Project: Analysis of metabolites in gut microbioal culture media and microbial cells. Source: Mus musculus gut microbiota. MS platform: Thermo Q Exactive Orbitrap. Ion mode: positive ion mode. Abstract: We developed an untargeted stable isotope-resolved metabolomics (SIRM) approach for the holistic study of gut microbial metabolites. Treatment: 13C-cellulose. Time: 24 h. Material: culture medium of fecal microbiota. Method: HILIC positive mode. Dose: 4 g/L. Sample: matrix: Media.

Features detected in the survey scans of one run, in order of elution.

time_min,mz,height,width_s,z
8.31,193.0898,1.1e6,17,-
8.31,161.0555,1.1e6,11,-
8.31,355.0622,9.2e5,11,-
8.31,539.2922,9.1e5,21,-
8.31,267.0468,7.7e5,9,-
8.31,279.9759,5.2e5,10,-
8.31,213.0939,5.1e5,19,-
8.33,240.0863,3.1e6,13,-
8.33,196.0715,1.4e6,9,-
8.33,312.0024,1.1e6,10,-
8.33,631.2703,9.0e5,10,-
8.33,238.0916,8.5e5,13,-
8.33,419.2031,8.0e5,10,-
8.33,290.0869,7.4e5,11,-
8.33,403.1272,7.1e5,21,-
8.33,374.1661,6.9e5,7,-
8.33,252.0862,6.9e5,11,-
8.33,323.1233,6.9e5,13,-
8.33,346.1235,6.7e5,11,-
8.33,302.0798,6.4e5,10,-
8.33,421.1378,6.1e5,9,-
8.33,200.0915,6.0e5,13,-
8.33,273.0536,5.8e5,17,-
8.33,300.0025,5.0e5,9,-
8.33,660.0616,4.6e5,19,-
8.33,714.0614,4.5e5,10,-
8.36,344.1446,9.3e5,21,-
8.36,474.2184,6.8e5,7,-
8.36,155.0450,6.2e5,17,-
8.36,341.0794,5.2e5,11,-
8.38,336.0054,4.6e6,13,1
8.38,190.0708,4.5e6,11,-
8.38,259.0822,3.5e6,17,1
8.38,294.1175,2.7e6,11,-
8.38,224.0585,2.4e6,20,-
8.38,242.1132,2.3e6,16,-
8.38,306.1421,2.2e6,13,2
8.38,261.0900,2.1e6,11,1
8.38,318.9789,1.6e6,13,-
8.38,287.1231,1.0e6,37,-
8.38,368.1559,7.8e5,13,-
8.38,243.0795,7.8e5,10,-
8.38,212.1032,7.5e5,21,-
8.38,165.1128,6.9e5,10,-
8.38,122.9392,6.2e5,23,-
8.38,285.0536,5.9e5,7,-
8.38,208.0815,4.8e5,14,-
8.38,364.0367,4.6e5,10,-
8.38,642.3187,4.6e5,13,-
8.40,204.0977,2.4e6,13,-
8.40,252.0355,1.6e6,29,-
8.40,221.1030,9.2e5,13,-
8.40,212.0552,6.4e5,10,-
8.40,214.9663,6.3e5,10,-
8.40,457.7256,6.0e5,13,-
8.40,129.0546,5.6e5,16,-
8.40,374.2389,4.8e5,11,-
8.40,214.0278,4.6e5,7,-
8.43,201.0867,2.9e6,13,-
8.43,149.0556,2.9e6,13,-
8.43,155.0103,2.3e6,11,-
8.43,106.0502,1.7e6,11,-
8.43,248.1125,1.2e6,19,-
8.43,239.1023,1.1e6,11,-
8.43,357.2124,5.9e5,17,-
8.43,240.0974,5.7e5,16,-
8.43,337.1604,4.7e5,16,-
8.45,86.0606,4.4e6,26,-
8.45,293.1124,3.2e6,13,-
8.45,248.0583,3.0e6,20,-
8.45,353.0828,2.9e6,10,1
8.45,355.0951,2.2e6,10,-
8.45,122.0813,1.7e6,13,-
8.45,371.2030,1.5e6,21,-
8.45,489.2295,1.5e6,14,1
8.45,241.1179,1.4e6,13,-
8.45,332.0903,1.3e6,19,-
8.45,306.1516,1.3e6,13,-
8.45,114.0552,1.2e6,16,-
8.45,164.0374,1.0e6,10,-
8.45,218.1132,1.0e6,11,-
8.45,124.0506,1.0e6,10,-
8.45,301.1026,9.4e5,16,-
8.45,375.2230,9.4e5,14,-
8.45,230.0769,9.4e5,11,-
8.45,280.0412,7.7e5,10,-
8.45,415.0110,7.0e5,17,-
8.45,226.0820,6.8e5,11,-
8.45,445.1918,6.5e5,13,-
8.45,240.1078,6.2e5,40,-
8.45,284.0586,6.1e5,13,-
8.45,148.0336,5.9e5,17,-
8.45,285.1075,5.9e5,21,-
8.45,407.1582,5.8e5,6,-
8.45,75.0270,4.7e5,7,-
8.47,160.0603,3.1e6,10,-
8.47,225.0867,2.8e6,10,-
8.47,362.1009,2.7e6,11,1
8.47,240.0355,2.5e6,14,-
8.47,277.0305,1.8e6,21,-
8.47,344.0905,1.4e6,11,-
8.47,325.0846,1.0e6,13,-
8.47,304.0414,9.3e5,10,-
8.47,223.0810,9.2e5,20,-
8.47,175.0600,8.8e5,13,-
8.47,270.1186,7.5e5,14,-
8.47,163.0712,6.2e5,10,-
8.47,159.0651,6.1e5,11,-
8.47,223.0921,5.7e5,7,-
8.47,242.1020,5.3e5,9,-
8.50,159.0763,3.7e6,36,-
8.50,245.1129,1.5e6,17,-
8.50,125.0347,1.1e6,10,-
8.50,225.0979,9.6e5,14,-
8.50,216.0322,4.8e5,9,-
8.52,146.0447,5.1e6,10,-
8.52,166.0531,3.6e6,11,-
8.52,247.0574,2.3e6,10,-
8.52,234.1081,2.3e6,14,-
8.52,261.1185,2.2e6,10,-
8.52,246.2083,1.5e6,11,-
8.52,283.1395,1.3e6,16,-
8.52,328.1607,1.1e6,20,-
8.52,385.2184,9.9e5,16,-
8.52,314.0291,9.2e5,9,-
8.52,213.0156,5.4e5,9,-
8.52,317.1449,5.3e5,9,-
8.52,242.0423,4.9e5,9,-
8.55,244.2016,3.8e6,11,1
8.55,270.0457,2.0e6,10,-
8.55,185.0919,1.9e6,9,-
8.55,182.0559,1.9e6,10,-
8.55,260.1126,1.6e6,10,-
8.55,152.0817,1.6e6,10,-
8.55,514.2611,1.5e6,11,-
8.55,195.0425,1.5e6,9,-
8.55,177.0861,1.4e6,10,-
8.55,166.0861,1.3e6,29,-
8.55,179.0926,1.1e6,9,-
8.55,235.0744,8.7e5,14,-
8.55,375.1867,8.3e5,11,-
8.55,178.0894,8.0e5,7,-
8.55,167.0702,7.9e5,9,-
8.55,188.0552,6.3e5,17,-
8.55,125.0710,6.3e5,14,-
8.55,133.0874,6.2e5,6,-
8.55,282.1080,6.1e5,16,-
8.55,193.0705,5.7e5,19,-
8.55,353.1445,5.5e5,9,-
8.55,147.1020,5.2e5,7,-
8.55,176.1000,5.1e5,7,-
8.55,151.0753,4.9e5,9,-
8.55,303.0466,4.7e5,7,-
8.57,272.0694,4.2e6,10,-
8.57,156.0767,3.7e6,10,-
8.57,164.0285,3.2e6,10,-
8.57,252.0266,1.8e6,10,-
8.57,308.1267,1.6e6,9,-
8.57,559.2348,1.6e6,9,-
8.57,180.0960,1.6e6,10,-
8.57,250.0199,1.4e6,14,-
8.57,369.1760,1.2e6,20,-
8.57,171.1490,1.2e6,13,-
8.57,235.1187,1.2e6,7,-
8.57,373.6818,1.1e6,13,-
8.57,547.7763,1.1e6,11,2
8.57,172.0715,1.0e6,19,-
8.57,366.1317,8.8e5,7,-
8.57,258.0969,8.6e5,30,-
8.57,220.1176,8.3e5,9,-
8.57,161.0377,8.3e5,23,-
8.57,139.0753,8.0e5,9,-
8.57,211.0824,7.7e5,7,-
8.57,431.1694,6.6e5,13,-
8.57,155.0814,6.6e5,14,-
8.57,185.0807,6.4e5,9,-
8.57,305.1529,6.4e5,9,-
8.57,110.0716,5.9e5,13,-
8.57,261.1442,5.5e5,11,-
8.57,204.0436,5.1e5,7,-
8.57,118.0500,5.0e5,20,-
8.57,283.0402,4.7e5,6,-
8.59,217.0639,5.0e6,11,1
8.59,264.1073,4.3e6,11,1
8.59,206.1021,2.9e6,14,-
8.59,391.1272,2.9e6,11,-
8.59,162.0218,2.6e6,9,-
8.59,278.1333,2.5e6,10,-
8.59,503.2125,2.0e6,11,1
8.59,463.0959,1.9e6,11,-
8.59,248.1238,1.5e6,10,-
8.59,171.0762,1.4e6,13,-
8.59,334.1601,1.2e6,14,-
8.59,351.0672,1.2e6,17,-
8.59,224.0318,1.1e6,9,-
8.59,328.1133,9.7e5,13,-
8.59,344.1334,9.5e5,9,-
8.59,401.2134,8.8e5,24,-
8.59,284.0075,8.3e5,11,-
8.59,148.0062,8.2e5,10,-
8.59,282.1464,8.1e5,10,-
8.59,200.0374,7.1e5,9,-
8.59,65.7669,7.1e5,7,-
8.59,219.0431,6.9e5,13,-
8.59,307.0410,6.7e5,10,-
8.59,283.0490,4.8e5,29,-
8.62,280.1399,3.2e6,9,-
8.62,279.1367,2.9e6,11,-
8.62,306.0747,2.3e6,10,-
8.62,257.1129,1.9e6,11,-
8.62,220.0811,1.8e6,13,-
8.62,228.1704,1.6e6,13,-
8.62,281.1433,1.1e6,7,-
8.62,267.9762,9.9e5,10,-
8.62,267.1083,9.0e5,11,-
8.62,222.0250,8.4e5,11,-
8.62,239.9813,8.2e5,10,-
8.62,229.0639,7.6e5,10,-
8.62,301.9638,7.5e5,9,-
8.62,259.1202,7.3e5,7,-
8.62,193.0817,7.1e5,6,-
8.62,278.0146,7.0e5,10,-
8.62,344.1808,5.8e5,7,-
8.62,252.0863,4.7e5,7,-
8.62,315.1179,4.7e5,6,-
8.62,302.0799,4.4e5,10,-
8.64,117.0548,4.5e6,10,-
8.64,114.0010,4.3e6,33,-
8.64,151.9833,3.7e6,10,-
8.64,163.0599,3.6e6,11,-
8.64,60.0565,1.8e6,50,-
8.64,218.0479,1.7e6,14,-
8.64,99.0444,1.6e6,10,-
8.64,358.1712,1.4e6,16,-
8.64,252.1444,1.3e6,14,-
8.64,190.0821,1.0e6,11,-
8.64,463.1417,9.8e5,11,-
8.64,229.1290,9.5e5,14,-
8.64,259.0856,9.2e5,13,-
8.64,179.0403,8.0e5,39,-
8.64,127.0390,7.8e5,9,-
8.64,254.0770,7.6e5,7,-
8.64,281.0974,7.4e5,14,-
8.64,490.2131,6.7e5,21,-
8.64,503.2817,6.3e5,9,-
8.64,260.0583,6.3e5,9,-
8.64,367.1352,5.1e5,7,-
8.66,142.0723,3.2e6,16,-
8.66,217.0816,2.4e6,13,-
8.66,90.0918,2.0e6,11,-
8.66,284.0985,1.9e6,11,-
8.66,275.0149,1.8e6,10,-
8.66,119.0453,1.7e6,10,-
8.66,250.0741,1.7e6,11,-
8.66,233.1064,1.4e6,13,-
8.66,269.1853,1.3e6,11,-
8.66,148.5950,1.2e6,16,-
8.66,215.1021,1.1e6,16,-
8.66,224.0043,8.6e5,13,-
8.66,333.9898,7.2e5,9,-
8.66,304.1133,5.7e5,7,-
8.66,395.0931,5.6e5,6,-
8.69,147.0763,4.4e6,9,-
8.69,318.1290,4.2e6,10,-
8.69,230.0956,4.1e6,14,-
8.69,152.0566,4.0e6,16,-
8.69,361.1709,2.8e6,11,-
8.69,183.0399,2.4e6,9,-
8.69,268.0921,2.0e6,10,-
8.69,393.0774,1.7e6,9,-
8.69,360.0231,1.6e6,10,-
8.69,145.0971,1.6e6,30,-
8.69,311.1342,1.3e6,13,-
8.69,348.1322,1.3e6,9,-
8.69,293.1338,1.3e6,11,-
8.69,274.0916,1.2e6,14,-
8.69,200.1027,1.2e6,13,-
8.69,113.1075,1.1e6,24,-
8.69,330.1289,1.0e6,43,-
8.69,466.1599,8.4e5,10,-
8.69,101.0171,8.0e5,10,-
8.69,315.9971,7.3e5,10,-
8.69,200.0552,7.2e5,14,-
8.69,344.1552,5.9e5,9,-
8.69,268.1030,5.4e5,6,-
8.69,202.0529,5.3e5,7,-
8.69,232.0636,5.2e5,23,-
8.71,303.1843,4.9e6,11,1
8.71,356.1444,3.2e6,11,-
8.71,141.9957,3.1e6,34,-
8.71,273.1074,2.7e6,16,-
8.71,317.0795,2.6e6,14,-
8.71,143.0035,2.5e6,36,-
8.71,342.1653,2.5e6,10,-
8.71,239.1386,2.2e6,76,-
8.71,250.0516,1.7e6,6,-
8.71,257.1238,1.7e6,11,-
8.71,84.0450,1.6e6,11,-
8.71,156.0476,1.5e6,10,-
8.71,277.0308,1.4e6,10,-
8.71,291.1181,1.1e6,21,-
8.71,122.9735,1.1e6,9,-
8.71,261.1079,1.1e6,31,-
8.71,165.0038,1.0e6,10,-
8.71,194.9944,9.7e5,6,-
8.71,260.1601,8.7e5,21,-
8.71,302.0974,7.9e5,9,-
8.71,407.1221,7.4e5,17,-
8.71,596.2656,7.4e5,7,-
8.71,305.0590,7.3e5,7,-
8.71,157.0607,6.9e5,11,-
8.71,250.1280,6.2e5,26,-
8.71,99.0920,5.8e5,9,-
8.71,144.0113,5.2e5,29,-
8.71,107.0494,5.2e5,9,-
8.74,357.0235,4.6e6,10,-
8.74,226.0706,4.4e6,11,-
8.74,244.0813,3.5e6,10,-
8.74,229.0816,3.2e6,11,-
8.74,211.0090,2.9e6,11,-
8.74,321.1400,1.8e6,10,-
8.74,88.0762,1.5e6,36,-
8.74,389.2385,1.4e6,10,-
8.74,203.0482,1.2e6,10,-
8.74,317.1449,7.9e5,7,-
8.76,265.1024,4.8e6,10,-
8.76,130.0499,3.8e6,20,-
8.76,133.0608,3.5e6,10,-
8.76,143.0814,3.2e6,13,-
8.76,198.0758,2.9e6,16,-
8.76,347.2013,2.5e6,11,-
8.76,231.1449,2.2e6,14,-
8.76,219.0973,2.1e6,11,-
8.76,338.0495,1.9e6,48,-
8.76,150.0760,1.8e6,9,-
8.76,310.1128,1.5e6,10,-
8.76,133.9906,1.5e6,23,-
8.76,241.0815,1.3e6,24,-
8.76,174.0871,1.3e6,23,-
8.76,245.0763,1.1e6,9,-
8.76,343.0619,1.1e6,14,-
8.76,262.0917,1.0e6,16,-
8.76,277.9982,9.6e5,6,-
8.76,283.0765,8.7e5,9,-
8.76,156.0655,8.2e5,30,-
8.76,125.1398,7.8e5,11,-
8.76,389.1118,7.7e5,9,-
8.76,285.1076,7.6e5,13,-
8.76,503.0494,7.3e5,26,-
8.76,341.1812,7.2e5,14,-
8.76,471.2914,6.3e5,6,-
8.76,180.0322,6.3e5,7,-
8.78,216.0864,4.9e6,14,-
8.78,318.2170,4.6e6,10,1
8.78,254.0691,4.2e6,11,-
8.78,713.0651,3.8e6,30,-
8.78,348.2047,3.6e6,11,1
8.78,231.0972,2.9e6,24,-
8.78,291.0639,2.9e6,14,-
8.78,278.5995,2.2e6,14,-
8.78,384.1500,2.1e6,10,-
8.78,189.0867,2.0e6,10,-
8.78,264.0532,1.8e6,30,-
8.78,340.0465,1.5e6,47,-
8.78,202.0167,1.3e6,26,-
8.78,494.2094,1.2e6,10,-
8.78,246.0970,1.2e6,19,-
8.78,556.1913,1.2e6,13,-
8.78,231.0430,1.1e6,29,-
8.78,358.1344,1.0e6,11,-
8.78,98.0063,9.3e5,29,-
8.78,300.1662,9.2e5,23,-
8.78,123.0805,9.0e5,17,-
8.78,270.2172,8.5e5,6,-
8.78,236.1124,8.4e5,17,-
8.78,609.3336,8.2e5,14,-
8.78,300.1184,7.9e5,29,-
8.78,142.1590,7.9e5,10,-
8.78,194.0656,7.7e5,6,-
8.78,273.0535,6.5e5,20,-
8.78,123.0554,6.5e5,11,-
8.78,115.0504,5.9e5,6,-
8.78,202.0821,5.3e5,7,-
8.81,225.0867,3.7e6,10,-
8.81,120.0558,3.1e6,10,-
8.81,715.0621,3.0e6,47,-
8.81,260.1256,2.7e6,10,-
8.81,169.0740,2.6e6,10,-
8.81,253.0308,2.6e6,9,-
8.81,145.0607,2.3e6,9,-
8.81,446.0529,2.1e6,51,-
8.81,499.0559,2.0e6,30,-
8.81,214.0708,2.0e6,11,-
8.81,444.0557,1.9e6,41,-
8.81,124.0870,1.6e6,9,-
8.81,95.0608,1.6e6,7,-
8.81,709.0710,1.6e6,41,-
8.81,304.1496,1.5e6,11,-
8.81,241.1289,1.4e6,11,-
8.81,501.0528,1.4e6,48,-
